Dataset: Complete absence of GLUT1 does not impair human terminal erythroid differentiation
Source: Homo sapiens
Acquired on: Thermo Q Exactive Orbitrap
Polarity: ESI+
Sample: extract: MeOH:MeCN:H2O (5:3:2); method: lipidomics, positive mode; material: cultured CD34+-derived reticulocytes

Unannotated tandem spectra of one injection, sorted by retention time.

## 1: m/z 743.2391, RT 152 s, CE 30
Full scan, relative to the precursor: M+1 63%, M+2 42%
strong (>30%): 59.061
medium (5-30%): 92.101 92.105 499.059 709.873

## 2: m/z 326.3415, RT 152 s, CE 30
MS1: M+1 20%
strong (>30%): 326.341
medium (5-30%): 75.910 139.035 285.879

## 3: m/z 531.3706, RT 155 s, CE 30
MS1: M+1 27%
strong (>30%): 59.061
medium (5-30%): 58.916 70.979 92.101 92.106 109.058 183.227 251.872 472.940

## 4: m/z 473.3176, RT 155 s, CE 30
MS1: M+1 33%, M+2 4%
strong (>30%): 59.061 361.192
medium (5-30%): 81.992 314.016 321.926 413.261 417.253

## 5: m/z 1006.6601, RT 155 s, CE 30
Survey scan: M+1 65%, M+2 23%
strong (>30%): 92.105 107.049 149.060 163.112 219.174 321.132 377.194 415.174 469.184 471.237 487.196 525.248 527.297 563.228 599.321 635.246
medium (5-30%): 83.050 543.256

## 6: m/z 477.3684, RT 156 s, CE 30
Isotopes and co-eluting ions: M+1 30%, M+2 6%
strong (>30%): 59.061
medium (5-30%): 92.105

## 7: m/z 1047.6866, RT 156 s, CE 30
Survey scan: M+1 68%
strong (>30%): 73.609 88.267 95.542 98.721 325.767 727.845 859.970

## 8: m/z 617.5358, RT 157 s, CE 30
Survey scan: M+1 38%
strong (>30%): 59.061
weak (<5%): 92.104

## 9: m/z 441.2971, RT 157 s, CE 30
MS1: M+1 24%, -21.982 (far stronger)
strong (>30%): 59.061 92.105 441.296
medium (5-30%): 84.007 85.886 86.992 101.084 352.858

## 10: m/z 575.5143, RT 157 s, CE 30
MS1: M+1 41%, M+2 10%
strong (>30%): 59.061 137.059 175.111 310.310
medium (5-30%): 57.071 257.258 309.325 327.336

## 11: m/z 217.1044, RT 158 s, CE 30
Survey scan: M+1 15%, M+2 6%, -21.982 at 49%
strong (>30%): 217.105
medium (5-30%): 92.102 114.092

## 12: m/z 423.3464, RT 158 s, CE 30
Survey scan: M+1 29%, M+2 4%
strong (>30%): 57.071 59.061 65.950 71.086 71.922 85.102 92.101 92.106 103.143 165.091

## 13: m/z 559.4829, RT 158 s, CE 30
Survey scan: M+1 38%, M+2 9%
strong (>30%): 59.061 92.101 247.179 248.164 265.191 282.279 503.416
medium (5-30%): 68.084 83.885 149.173 299.305 510.241

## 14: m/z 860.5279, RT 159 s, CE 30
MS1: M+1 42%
strong (>30%): 70.095 81.070 92.104 93.070 124.926 136.163 184.073 454.996 479.884 533.031

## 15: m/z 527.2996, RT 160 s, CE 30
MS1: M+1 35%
strong (>30%): 163.112 527.300
medium (5-30%): 59.061 83.050 92.103 149.060 365.195
weak (<5%): 63.917 84.082 99.931 103.066 114.107 135.080

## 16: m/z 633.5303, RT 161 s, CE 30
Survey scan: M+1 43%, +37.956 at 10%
strong (>30%): 59.061 92.105 282.279 311.305 575.477
medium (5-30%): 92.099 237.766 281.295 330.274 526.937

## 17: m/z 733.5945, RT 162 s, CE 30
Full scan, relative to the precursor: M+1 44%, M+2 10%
strong (>30%): 184.073
medium (5-30%): 86.097 92.105
weak (<5%): 57.010 110.897 141.934 467.046

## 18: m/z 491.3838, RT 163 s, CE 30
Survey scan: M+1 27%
strong (>30%): 59.061
medium (5-30%): 52.050 130.054 218.979 274.270 326.069

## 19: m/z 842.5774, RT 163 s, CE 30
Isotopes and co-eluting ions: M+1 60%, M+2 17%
strong (>30%): 59.061
medium (5-30%): 92.102 92.107 151.950 636.769
weak (<5%): 64.911

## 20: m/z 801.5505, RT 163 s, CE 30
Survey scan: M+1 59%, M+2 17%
strong (>30%): 219.174
medium (5-30%): 92.105 184.073
weak (<5%): 219.153

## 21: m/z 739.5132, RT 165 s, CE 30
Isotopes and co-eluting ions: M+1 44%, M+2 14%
strong (>30%): 59.061 92.104 162.956 680.421
medium (5-30%): 58.975 92.099 109.045 159.828 227.109 330.165 529.373 586.054

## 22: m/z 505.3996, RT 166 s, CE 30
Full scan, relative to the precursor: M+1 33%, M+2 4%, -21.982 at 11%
strong (>30%): 59.061
medium (5-30%): 92.101
weak (<5%): 75.074 92.107 106.894

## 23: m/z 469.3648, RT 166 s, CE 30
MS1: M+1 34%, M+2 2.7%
strong (>30%): 59.061 145.967
medium (5-30%): 116.962 133.982 170.024

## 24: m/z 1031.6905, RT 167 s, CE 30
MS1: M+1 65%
strong (>30%): 92.102 92.107 243.816 541.343 669.487 773.091

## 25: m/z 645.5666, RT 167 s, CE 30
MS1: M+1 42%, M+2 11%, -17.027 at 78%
strong (>30%): 59.061
medium (5-30%): 92.102

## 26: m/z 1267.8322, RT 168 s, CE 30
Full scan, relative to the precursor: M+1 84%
strong (>30%): 92.104
medium (5-30%): 109.897 180.814 319.018 379.345 951.215

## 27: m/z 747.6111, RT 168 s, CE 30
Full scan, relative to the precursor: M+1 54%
strong (>30%): 184.073
medium (5-30%): 54.085 59.061 70.968 92.101 147.906 458.185 556.440

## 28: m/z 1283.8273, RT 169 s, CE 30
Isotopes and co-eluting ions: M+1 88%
strong (>30%): 92.103
medium (5-30%): 194.814 248.024 382.158 433.650 832.182

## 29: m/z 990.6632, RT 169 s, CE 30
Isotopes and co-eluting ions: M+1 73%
strong (>30%): 81.964 92.103 219.175 236.257 372.317 471.201 472.688 652.064

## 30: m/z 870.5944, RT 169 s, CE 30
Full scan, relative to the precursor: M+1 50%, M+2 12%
strong (>30%): 80.099 92.103 339.709 376.744 378.358 429.249 443.411

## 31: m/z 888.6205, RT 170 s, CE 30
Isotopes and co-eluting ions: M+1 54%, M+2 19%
strong (>30%): 184.073
medium (5-30%): 86.097 92.104
weak (<5%): 410.235 496.791 536.614 570.764 683.188

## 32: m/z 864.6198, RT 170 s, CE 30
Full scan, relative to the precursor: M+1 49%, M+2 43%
strong (>30%): 184.073
medium (5-30%): 86.097

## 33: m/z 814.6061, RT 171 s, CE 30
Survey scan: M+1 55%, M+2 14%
strong (>30%): 184.073
medium (5-30%): 629.548
weak (<5%): 81.070 86.097 95.086

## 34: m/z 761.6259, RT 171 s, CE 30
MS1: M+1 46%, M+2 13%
strong (>30%): 184.073
weak (<5%): 86.097

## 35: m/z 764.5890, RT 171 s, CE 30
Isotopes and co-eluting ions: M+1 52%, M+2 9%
strong (>30%): 184.073
medium (5-30%): 92.103
weak (<5%): 86.097 623.500

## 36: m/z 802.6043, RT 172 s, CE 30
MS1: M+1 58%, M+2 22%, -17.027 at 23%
strong (>30%): 184.073
medium (5-30%): 92.104
weak (<5%): 86.097 619.465

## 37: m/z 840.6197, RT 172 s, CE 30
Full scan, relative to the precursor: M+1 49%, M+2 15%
strong (>30%): 184.073
medium (5-30%): 86.097 655.565
weak (<5%): 95.086

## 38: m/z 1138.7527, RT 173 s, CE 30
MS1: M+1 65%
strong (>30%): 92.103 219.175 563.227 731.410
medium (5-30%): 92.014 138.033 273.930

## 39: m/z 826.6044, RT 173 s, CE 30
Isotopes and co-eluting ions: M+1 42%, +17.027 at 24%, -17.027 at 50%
strong (>30%): 184.073
medium (5-30%): 92.101 110.088 142.850 401.104 452.842

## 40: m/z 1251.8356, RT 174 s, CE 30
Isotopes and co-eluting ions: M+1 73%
strong (>30%): 92.103
medium (5-30%): 108.965 149.134 227.061 244.738 327.166 459.259 481.867 542.109 693.426 1035.669

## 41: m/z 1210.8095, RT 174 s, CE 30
strong (>30%): 259.169
medium (5-30%): 92.105 203.106 219.174 259.197
weak (<5%): 137.919 161.095 273.294 731.884

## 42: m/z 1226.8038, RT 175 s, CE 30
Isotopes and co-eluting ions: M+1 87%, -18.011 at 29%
strong (>30%): 317.050 555.805 912.555 963.828

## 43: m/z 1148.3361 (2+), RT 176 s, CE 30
strong (>30%): 184.073 192.958 224.381 232.372 509.144 595.198 2038.911

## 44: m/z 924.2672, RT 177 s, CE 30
strong (>30%): 92.100 92.105 279.714 301.813 482.006 530.681 801.565
medium (5-30%): 79.894 180.796

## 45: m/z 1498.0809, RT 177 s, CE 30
strong (>30%): 184.073
medium (5-30%): 276.133 425.070 456.314 458.106 1209.108 1239.915 1271.531 1309.178 1473.636
weak (<5%): 146.044

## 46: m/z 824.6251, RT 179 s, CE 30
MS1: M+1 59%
strong (>30%): 184.073
weak (<5%): 86.097

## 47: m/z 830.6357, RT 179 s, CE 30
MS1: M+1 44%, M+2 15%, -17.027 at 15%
strong (>30%): 184.073
medium (5-30%): 86.097
weak (<5%): 146.982 647.501

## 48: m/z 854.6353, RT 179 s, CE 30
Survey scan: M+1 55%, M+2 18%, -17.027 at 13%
strong (>30%): 184.073
medium (5-30%): 86.097
weak (<5%): 707.423 811.531

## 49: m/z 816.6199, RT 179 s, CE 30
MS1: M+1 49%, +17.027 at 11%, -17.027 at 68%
strong (>30%): 184.073
medium (5-30%): 86.097 92.102
weak (<5%): 675.530

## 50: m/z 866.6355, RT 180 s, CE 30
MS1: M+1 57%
strong (>30%): 184.073
medium (5-30%): 86.097 92.104
weak (<5%): 158.048 528.354 561.748 755.560

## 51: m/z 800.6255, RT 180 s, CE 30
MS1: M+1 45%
strong (>30%): 184.073
medium (5-30%): 86.097 185.077
weak (<5%): 60.082 164.954 186.079

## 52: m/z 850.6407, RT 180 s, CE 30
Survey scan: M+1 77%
strong (>30%): 184.073
medium (5-30%): 84.088 84.962 87.105 92.103 104.060 203.771 217.189 253.787 519.039

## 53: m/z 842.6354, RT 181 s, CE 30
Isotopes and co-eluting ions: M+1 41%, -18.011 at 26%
strong (>30%): 184.073
medium (5-30%): 86.097 92.100
weak (<5%): 92.106

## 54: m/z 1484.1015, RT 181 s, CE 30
strong (>30%): 184.073
weak (<5%): 125.000 760.572

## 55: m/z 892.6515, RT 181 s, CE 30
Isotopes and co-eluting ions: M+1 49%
strong (>30%): 184.073
medium (5-30%): 86.097
weak (<5%): 92.106

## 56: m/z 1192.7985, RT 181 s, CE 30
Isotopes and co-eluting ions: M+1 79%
strong (>30%): 259.169
medium (5-30%): 92.100 92.107 203.107 259.143
weak (<5%): 160.192 267.055 301.356 689.756 864.794 889.835

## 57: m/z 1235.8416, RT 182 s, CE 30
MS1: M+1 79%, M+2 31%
strong (>30%): 85.930 92.102 126.073 161.096 337.408 645.349 822.110 943.326 1009.821

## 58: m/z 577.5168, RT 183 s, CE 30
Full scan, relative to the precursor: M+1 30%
strong (>30%): 57.071 67.055 69.071 71.086 81.070 83.086 85.102 92.104 95.086 97.102 109.102 577.514
medium (5-30%): 55.055 74.915 121.101 123.116 303.883 563.543

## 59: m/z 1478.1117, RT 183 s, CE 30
strong (>30%): 184.074 295.711 433.062 519.619 538.008 791.516
medium (5-30%): 231.182

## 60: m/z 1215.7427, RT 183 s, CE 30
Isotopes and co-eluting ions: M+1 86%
strong (>30%): 1215.752
medium (5-30%): 149.042 159.159 417.490

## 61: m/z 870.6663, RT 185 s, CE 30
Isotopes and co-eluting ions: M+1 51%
strong (>30%): 184.073
medium (5-30%): 86.097

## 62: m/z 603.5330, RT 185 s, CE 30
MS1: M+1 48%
strong (>30%): 59.061 67.095 69.071 81.070 83.086 92.104 95.086 109.101 121.101 233.000 233.026 595.257 603.532

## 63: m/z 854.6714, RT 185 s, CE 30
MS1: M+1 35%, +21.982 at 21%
strong (>30%): 184.073
medium (5-30%): 154.092 172.797 185.077 227.152 267.337 294.955 470.719 550.489 746.628
weak (<5%): 115.869 166.027

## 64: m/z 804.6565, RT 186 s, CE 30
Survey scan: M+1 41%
strong (>30%): 184.073
medium (5-30%): 86.097 92.102
weak (<5%): 178.979 290.214 399.195

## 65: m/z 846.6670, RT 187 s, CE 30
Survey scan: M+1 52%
strong (>30%): 184.073
medium (5-30%): 86.097

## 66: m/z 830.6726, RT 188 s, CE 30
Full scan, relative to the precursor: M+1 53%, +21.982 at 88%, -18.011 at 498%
strong (>30%): 184.073
medium (5-30%): 92.099 92.106 100.045 475.245

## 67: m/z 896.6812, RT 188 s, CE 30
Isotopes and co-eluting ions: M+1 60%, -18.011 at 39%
strong (>30%): 184.073
medium (5-30%): 63.888 71.927 154.934

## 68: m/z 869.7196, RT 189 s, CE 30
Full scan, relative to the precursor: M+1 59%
strong (>30%): 184.073
medium (5-30%): 60.948 86.097 90.952 106.970 121.031 209.084

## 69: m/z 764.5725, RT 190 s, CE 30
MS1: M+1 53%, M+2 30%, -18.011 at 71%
strong (>30%): 102.128
weak (<5%): 60.082

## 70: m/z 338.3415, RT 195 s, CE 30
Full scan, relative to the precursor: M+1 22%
strong (>30%): 83.086 92.105 256.263 338.341
medium (5-30%): 57.071 66.904 69.071 71.086 76.040 92.100 97.101 154.117

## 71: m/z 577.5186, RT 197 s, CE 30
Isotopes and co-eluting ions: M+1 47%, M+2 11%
strong (>30%): 59.061 71.086 92.102 92.107 112.977

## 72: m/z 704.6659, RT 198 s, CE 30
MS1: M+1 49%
strong (>30%): 59.061 184.073
medium (5-30%): 92.101 106.068 161.150 185.077 296.744

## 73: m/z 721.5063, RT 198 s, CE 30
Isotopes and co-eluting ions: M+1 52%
strong (>30%): 59.061
medium (5-30%): 92.103 100.973 163.917 290.871 551.286 665.621

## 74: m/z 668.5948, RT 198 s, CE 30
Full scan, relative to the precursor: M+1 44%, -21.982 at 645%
strong (>30%): 67.692 100.849 148.985 282.673 668.591
medium (5-30%): 51.426 58.116 63.126 105.198
